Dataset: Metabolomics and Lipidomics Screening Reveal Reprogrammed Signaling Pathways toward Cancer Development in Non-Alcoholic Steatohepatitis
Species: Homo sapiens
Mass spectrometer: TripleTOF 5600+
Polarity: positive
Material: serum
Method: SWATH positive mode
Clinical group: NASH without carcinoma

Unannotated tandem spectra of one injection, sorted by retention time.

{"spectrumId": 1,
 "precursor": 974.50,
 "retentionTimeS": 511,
 "peakList": [[958.4279, 0.055], [959.3893, 1.000], [960.3912, 0.490], [961.3892, 0.213], [962.3912, 0.094], [963.3962, 0.046], [964.4753, 0.032], [965.3969, 0.033], [966.3363, 0.066], [967.3549, 0.031]]}

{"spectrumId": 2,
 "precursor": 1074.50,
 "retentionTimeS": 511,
 "peakList": [[1050.4688, 0.640], [1051.4702, 1.000], [1052.4755, 0.472], [1053.4828, 0.128], [1054.4805, 0.037], [1058.4015, 0.115], [1059.4014, 0.081], [1060.3997, 0.037], [1071.0381, 0.044], [1071.2845, 0.037], [1071.5419, 0.039], [1072.4523, 0.476]]}

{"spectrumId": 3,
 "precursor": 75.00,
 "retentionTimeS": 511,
 "peakList": [[53.0019, 0.118], [53.0399, 0.050], [55.0540, 0.048], [58.0305, 0.043], [59.0508, 1.000], [60.0499, 0.132], [61.0322, 0.097], [65.0394, 0.052], [69.0432, 0.179], [70.0666, 0.085], [73.0647, 0.067]]}

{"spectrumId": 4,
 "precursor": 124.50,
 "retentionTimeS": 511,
 "peakList": [[51.0208, 0.048], [52.0282, 0.044], [55.0221, 0.045], [55.0537, 0.100], [56.0525, 0.082], [58.0640, 1.000], [59.0483, 0.226], [59.0709, 0.265], [60.0433, 0.039], [60.9857, 0.038], [65.0384, 0.277], [67.0532, 0.055], [70.0644, 0.401], [71.0619, 0.072], [71.9472, 0.041], [72.0790, 0.104], [77.0378, 0.169], [78.0319, 0.054], [79.0519, 0.163], [80.0496, 0.163], [82.0392, 0.055], [83.0580, 0.067], [84.0432, 0.045], [84.0809, 0.213], [91.0547, 0.058], [93.0329, 0.100], [105.0728, 0.075], [108.0772, 0.076], [109.0155, 0.051], [109.0720, 0.063], [115.0510, 0.039], [116.0694, 0.046], [118.0857, 0.619], [119.0762, 0.066], [121.0278, 0.115], [121.0709, 0.040]]}

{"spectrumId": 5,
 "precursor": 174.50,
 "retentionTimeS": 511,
 "peakList": [[59.0491, 0.285], [67.0515, 0.254], [70.0648, 0.406], [77.0373, 0.372], [79.0528, 0.435], [81.0687, 0.287], [84.9594, 0.361], [91.0528, 0.414], [93.0656, 0.388], [97.0653, 0.305], [105.0693, 0.412], [107.0463, 0.298], [116.0648, 0.255], [120.0808, 0.305], [128.0587, 0.339], [135.0436, 0.540], [136.0473, 0.479], [139.1113, 0.231], [141.9609, 0.221], [145.0665, 0.309], [149.0244, 0.744], [149.1296, 0.314], [150.0240, 0.240], [152.0630, 0.457], [155.1047, 0.372], [157.0952, 0.349], [158.1001, 0.272], [158.1563, 0.491], [160.0860, 0.310], [161.0971, 0.287], [162.1144, 1.000], [163.0395, 0.330], [164.1414, 0.211], [170.0975, 0.512], [171.1379, 0.336], [172.1275, 0.241]]}

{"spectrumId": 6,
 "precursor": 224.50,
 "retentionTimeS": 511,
 "peakList": [[69.0699, 0.188], [79.0516, 0.155], [91.0548, 0.171], [93.0676, 0.249], [111.1182, 0.138], [112.8963, 0.143], [129.0688, 0.126], [140.9978, 0.142], [145.1064, 0.167], [149.0227, 0.870], [157.0925, 0.159], [158.0260, 0.159], [159.0650, 0.542], [160.0886, 0.149], [165.0567, 0.321], [173.0833, 0.240], [177.0547, 0.216], [177.1286, 0.274], [183.1039, 0.219], [189.0576, 0.142], [195.1324, 0.143], [202.1048, 0.145], [204.1515, 0.146], [205.1601, 1.000], [206.1624, 0.217], [207.0339, 0.199], [209.1529, 0.126], [211.0783, 0.155], [211.1453, 0.379], [212.1183, 0.126], [214.0904, 0.150], [215.1341, 0.156], [217.1081, 0.245], [219.1768, 0.323], [220.1837, 0.412], [222.1082, 0.130]]}

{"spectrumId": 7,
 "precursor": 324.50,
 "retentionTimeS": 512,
 "peakList": [[114.8936, 0.114], [120.0800, 1.000], [121.0808, 0.152], [129.0585, 0.102], [133.0864, 0.160], [147.0758, 0.108], [165.0727, 0.104], [166.0833, 0.158], [173.1311, 0.118], [197.9258, 0.173], [199.1666, 0.220], [215.0219, 0.096], [253.0658, 0.098], [273.1263, 0.142], [274.0788, 0.210], [281.1259, 0.123], [283.2681, 0.109], [285.1281, 0.131], [300.1870, 0.099], [301.1454, 0.527], [302.1484, 0.128], [303.1519, 0.170], [303.1844, 0.099], [306.1609, 0.114], [307.1176, 0.690], [309.1154, 0.108], [309.1903, 0.187], [310.1362, 0.195], [311.2057, 0.108], [312.1968, 0.137], [313.1557, 0.298], [314.1610, 0.297], [315.1805, 0.101], [317.1237, 0.161], [319.1541, 0.131], [321.2265, 0.161]]}

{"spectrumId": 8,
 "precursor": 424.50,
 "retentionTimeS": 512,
 "peakList": [[110.0718, 0.816], [120.0795, 0.602], [133.0855, 0.609], [147.0639, 0.354], [149.0234, 0.447], [185.1116, 0.299], [207.0332, 0.680], [221.0870, 0.606], [223.0736, 0.387], [227.1303, 0.553], [257.1385, 0.601], [267.1476, 0.558], [285.1364, 0.879], [295.1049, 0.854], [296.1034, 0.519], [386.1606, 0.335], [395.2312, 0.518], [399.2582, 0.325], [403.1532, 0.443], [405.1771, 1.000], [407.1696, 0.903], [409.1950, 0.887], [410.1286, 0.609], [411.1473, 0.396], [411.7198, 0.942], [412.2190, 0.596], [413.2374, 0.728], [414.1895, 0.847], [415.1882, 0.315], [415.2446, 0.483], [416.2484, 0.647], [418.1846, 0.465], [419.1412, 0.733], [421.1497, 0.499], [421.2333, 0.417], [422.1963, 0.382]]}

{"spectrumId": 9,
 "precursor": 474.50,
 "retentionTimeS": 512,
 "peakList": [[73.0458, 0.179], [120.0803, 0.166], [147.0638, 0.265], [207.0316, 0.225], [221.0830, 0.288], [263.1402, 0.861], [264.1452, 0.164], [267.1160, 0.225], [281.0497, 0.243], [295.1021, 0.302], [341.0188, 1.000], [342.0216, 0.225], [343.0247, 0.189], [369.1217, 0.301], [372.1554, 0.168], [424.2414, 0.161], [429.0877, 0.558], [430.0853, 0.281], [431.0884, 0.187], [445.1235, 0.768], [446.1228, 0.431], [447.1118, 0.220], [451.2039, 0.277], [453.2133, 0.232], [453.3469, 0.187], [456.2246, 0.156], [459.1761, 0.178], [460.7357, 0.549], [461.2397, 0.438], [462.1461, 0.183], [462.2283, 0.235], [464.1365, 0.178], [465.1809, 0.251], [471.1986, 0.232], [471.7277, 0.433], [472.2312, 0.402]]}

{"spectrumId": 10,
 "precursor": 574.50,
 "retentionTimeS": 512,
 "peakList": [[175.1061, 0.259], [289.1489, 0.406], [418.1918, 0.488], [428.1465, 0.155], [446.1454, 0.139], [489.2267, 1.000], [490.2267, 0.144], [547.3271, 0.136], [548.3265, 0.145], [554.2531, 0.219], [554.7472, 0.131], [555.7068, 0.529], [556.2087, 0.214], [556.7088, 0.131], [563.6914, 0.316], [564.1982, 0.203], [564.3619, 0.298], [565.2385, 0.301], [565.7437, 0.160]]}

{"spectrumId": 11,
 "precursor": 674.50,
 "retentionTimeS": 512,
 "peakList": [[118.0851, 0.143], [175.1057, 0.420], [187.0696, 0.131], [232.1295, 0.159], [242.0755, 0.130], [271.1394, 0.136], [289.1497, 0.648], [389.1311, 0.230], [418.1923, 0.599], [419.1975, 0.152], [489.2284, 1.000], [490.2323, 0.302], [543.1658, 0.150], [561.1782, 0.339], [602.3119, 0.396], [603.3161, 0.151], [646.2756, 0.205], [655.2772, 0.817], [655.7812, 0.928], [656.2803, 0.445], [656.7847, 0.200], [666.2709, 0.701], [666.7712, 0.597], [667.2726, 0.292]]}

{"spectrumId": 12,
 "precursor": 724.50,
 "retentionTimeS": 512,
 "peakList": [[645.3309, 0.331], [646.3201, 0.157], [690.2542, 0.200], [701.7873, 0.720], [702.2886, 0.656], [702.7919, 0.303], [703.2913, 0.156], [704.2264, 1.000], [704.7283, 0.692], [705.2283, 0.392], [706.2750, 0.211], [707.2261, 0.211], [707.7407, 0.190], [708.2438, 0.245], [709.7703, 0.666], [710.2740, 0.727], [710.7853, 0.331], [711.3059, 0.232], [712.2126, 0.284], [712.7587, 0.475], [713.2115, 0.195], [713.2844, 0.195], [713.3346, 0.161], [714.3631, 0.221], [715.2192, 0.332], [715.7144, 0.335], [716.2180, 0.259], [720.7660, 0.454], [721.2617, 0.239], [721.8016, 0.298], [722.3223, 0.174]]}
